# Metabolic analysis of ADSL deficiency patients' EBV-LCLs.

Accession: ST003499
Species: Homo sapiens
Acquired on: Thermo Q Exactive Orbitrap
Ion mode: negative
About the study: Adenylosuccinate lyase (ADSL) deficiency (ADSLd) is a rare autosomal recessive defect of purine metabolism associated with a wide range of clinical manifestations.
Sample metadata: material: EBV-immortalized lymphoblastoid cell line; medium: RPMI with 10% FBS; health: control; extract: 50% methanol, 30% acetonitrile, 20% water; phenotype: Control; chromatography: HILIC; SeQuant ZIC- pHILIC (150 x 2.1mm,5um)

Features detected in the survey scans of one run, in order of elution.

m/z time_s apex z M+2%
309.507 773 1.0e5 - -
303.084 773 9.7e4 - -
153.092 773 7.8e4 - -
196.904 773 6.2e4 - -
196.885 773 6.0e4 - -
98.025 774 4.9e5 - -
282.963 774 4.4e5 - -
554.824 774 1.2e5 - -
219.186 774 9.7e4 - -
150.971 774 9.5e4 - -
261.073 774 8.0e4 - -
121.041 776 2.2e5 - -
456.847 776 1.3e5 - -
386.980 776 1.1e5 - -
122.025 776 1.1e5 - -
155.108 776 7.6e4 - -
80.965 777 2.8e5 - -
125.900 777 1.9e5 - -
172.025 778 8.1e4 - -
139.023 778 6.7e4 - -
194.900 779 7.1e5 - -
178.884 779 5.4e5 - -
198.893 779 4.3e5 - -
85.030 779 3.4e5 - -
284.911 779 2.7e5 - -
117.929 779 1.5e5 - -
93.009 779 1.4e5 - -
179.884 779 8.9e4 - -
94.993 779 8.6e4 - -
103.004 779 8.5e4 - -
231.051 779 7.6e4 - -
349.055 779 7.0e4 - -
219.164 781 9.7e4 - -
185.118 781 8.5e4 - -
478.829 781 6.7e4 - -
176.944 781 6.5e4 - -
180.981 781 6.0e4 - -
305.069 782 4.4e5 2 -
611.146 782 4.1e5 1 -
625.948 782 1.4e5 - -
